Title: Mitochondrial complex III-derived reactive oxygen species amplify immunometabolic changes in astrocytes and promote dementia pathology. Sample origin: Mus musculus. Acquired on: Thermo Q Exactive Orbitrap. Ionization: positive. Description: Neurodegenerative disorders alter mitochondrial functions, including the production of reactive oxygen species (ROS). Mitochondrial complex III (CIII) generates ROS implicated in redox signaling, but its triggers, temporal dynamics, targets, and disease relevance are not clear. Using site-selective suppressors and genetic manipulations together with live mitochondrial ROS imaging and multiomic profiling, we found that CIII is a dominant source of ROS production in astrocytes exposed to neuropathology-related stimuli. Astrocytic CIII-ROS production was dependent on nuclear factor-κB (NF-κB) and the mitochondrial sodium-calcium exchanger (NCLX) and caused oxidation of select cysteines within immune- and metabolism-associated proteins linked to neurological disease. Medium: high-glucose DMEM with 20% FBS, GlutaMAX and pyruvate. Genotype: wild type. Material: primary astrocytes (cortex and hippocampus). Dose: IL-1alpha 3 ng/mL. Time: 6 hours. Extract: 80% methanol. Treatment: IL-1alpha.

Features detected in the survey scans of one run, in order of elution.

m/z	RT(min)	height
554.816	12.84	9.5e4
654.767	12.84	8.5e4
367.134	12.84	8.0e4
265.055	12.84	6.8e4
498.808	12.84	5.0e4
557.859	12.84	4.3e4
540.833	12.86	1.3e5
578.774	12.86	9.5e4
994.106	12.86	6.2e4
437.133	12.86	5.2e4
290.063	12.86	3.8e4
142.948	12.88	3.6e5
460.823	12.88	2.4e5
183.974	12.88	1.2e5
237.015	12.88	7.4e4
219.005	12.88	6.5e4
536.821	12.88	4.7e4
273.036	12.90	3.4e5
416.871	12.90	9.5e4
380.111	12.90	8.1e4
477.879	12.90	5.9e4
534.827	12.94	6.2e4
250.037	12.94	3.7e4
358.875	12.96	2.0e5
313.029	12.96	1.3e5
993.905	12.96	1.2e5
291.047	12.96	1.2e5
427.094	12.96	1.0e5
458.848	12.96	8.4e4
338.901	12.96	6.7e4
562.815	12.96	5.0e4
104.107	12.98	3.4e5
379.915	12.98	1.7e5
240.924	12.98	1.7e5
330.072	12.98	9.1e4
262.906	12.98	8.0e4
380.857	12.98	6.0e4
303.047	12.98	5.9e4
501.915	12.98	5.3e4
158.922	12.98	4.8e4
234.076	12.98	4.3e4
308.076	12.98	4.1e4
176.091	12.98	4.0e4
394.091	12.98	3.7e4
207.998	13.00	3.3e5
309.128	13.00	2.3e5
88.039	13.00	1.5e5
131.053	13.00	1.0e5
503.891	13.00	8.0e4
204.123	13.00	6.8e4
525.873	13.00	4.6e4
423.925	13.00	3.9e4
180.086	13.00	3.7e4
403.938	13.02	6.4e4
229.980	13.02	4.1e4
292.102	13.04	1.0e5
118.082	13.04	5.4e4
210.100	13.06	9.9e4
419.176	13.06	9.0e4
176.139	13.06	7.8e4
118.083	13.06	4.1e4
198.027	13.08	3.3e5
296.097	13.08	1.3e5
296.001	13.10	9.5e4
921.878	13.10	7.2e4
943.859	13.10	5.6e4
747.907	13.13	2.4e5
823.901	13.13	2.0e5
845.870	13.13	1.0e5
408.106	13.13	5.9e4
825.901	13.13	4.2e4
258.045	13.15	6.9e4
470.143	13.15	5.8e4
239.051	13.15	5.6e4
353.118	13.17	1.4e5
663.992	13.19	7.3e4
508.033	13.19	6.2e4
824.902	13.19	5.8e4
644.974	13.19	5.6e4
575.000	13.19	5.0e4
214.098	13.19	4.3e4
649.929	13.21	1.2e5
668.974	13.21	9.1e4
605.979	13.21	8.3e4
199.180	13.21	5.3e4
270.147	13.21	4.9e4
306.129	13.21	4.8e4
333.085	13.21	4.7e4
326.107	13.21	4.7e4
690.944	13.21	4.5e4
80.657	13.21	4.2e4
124.024	13.23	2.1e5
301.152	13.23	2.0e5
366.096	13.23	1.1e5
333.057	13.23	7.8e4
709.790	13.23	7.6e4
709.933	13.23	7.0e4
351.068	13.23	6.7e4
645.957	13.23	6.1e4
375.223	13.23	4.3e4
728.927	13.23	4.0e4
525.029	13.25	3.5e5
589.991	13.25	3.5e5
631.018	13.25	2.4e5
589.008	13.25	2.2e5
551.953	13.25	1.8e5
608.003	13.25	1.2e5
224.087	13.25	8.3e4
227.069	13.25	7.3e4
170.092	13.25	5.2e4
828.255	13.25	4.6e4
212.084	13.25	3.8e4
828.421	13.25	3.8e4
194.084	13.27	4.1e5
567.061	13.27	2.8e5
237.196	13.27	8.5e4
262.050	13.27	8.3e4
828.088	13.27	7.5e4
710.076	13.27	6.7e4
97.028	13.27	5.5e4
184.062	13.27	5.2e4
291.118	13.27	4.7e4
665.037	13.29	1.0e5
392.287	13.29	5.7e4
127.050	13.29	5.6e4
687.006	13.29	4.6e4
538.082	13.29	4.5e4
250.093	13.29	4.5e4
207.078	13.31	2.2e5
164.067	13.31	7.2e4
912.003	13.31	5.7e4
359.084	13.31	5.0e4
933.973	13.31	3.7e4
261.036	13.33	4.2e5
278.063	13.33	3.6e5
243.026	13.33	2.5e5
127.039	13.33	1.9e5
348.069	13.33	9.5e4
284.052	13.33	5.8e4
195.087	13.33	5.1e4
215.157	13.33	4.3e4
768.031	13.33	4.0e4
155.118	13.33	4.0e4
809.008	13.33	3.7e4
205.154	13.35	2.5e5
225.015	13.35	2.3e5
207.005	13.35	6.3e4
334.123	13.35	5.3e4
568.064	13.35	4.6e4
790.000	13.35	4.3e4
589.043	13.37	2.7e5
309.165	13.37	8.4e4
784.982	13.39	5.0e4
283.018	13.41	1.4e5
172.116	13.41	3.9e4
611.024	13.43	4.1e4
744.081	13.45	2.5e5
426.990	13.47	8.2e4
645.130	13.51	5.0e4
357.933	13.54	4.2e5
436.865	13.54	2.5e5
456.839	13.54	7.3e4
369.249	13.56	1.1e5
416.871	13.56	6.8e4
534.828	13.56	3.6e4
177.050	13.58	2.1e5
438.841	13.58	5.4e4
416.859	13.58	3.9e4
554.816	13.58	3.8e4
134.045	13.60	2.1e5
176.037	13.60	2.0e5
627.199	13.60	8.1e4
336.893	13.60	7.9e4
185.128	13.60	3.8e4
358.875	13.62	7.0e4
199.032	13.62	6.7e4
375.114	13.62	4.5e4
295.996	13.64	8.3e4
263.087	13.66	1.9e5
426.006	13.68	3.8e4
274.014	13.71	3.7e5
207.081	13.71	8.6e4
404.025	13.73	3.0e5
831.080	13.73	6.3e4
306.075	13.73	6.1e4
247.093	13.75	4.1e5
366.096	13.75	2.4e5
298.187	13.75	1.4e5
340.080	13.75	8.0e4
179.128	13.75	7.6e4
276.118	13.75	4.5e4
308.109	13.75	3.9e4
323.078	13.75	3.8e4
147.113	13.77	1.7e5
733.103	13.77	1.3e5
307.584	13.77	9.5e4
657.123	13.77	6.8e4
175.119	13.77	6.5e4
324.085	13.77	6.0e4
274.103	13.77	3.9e4
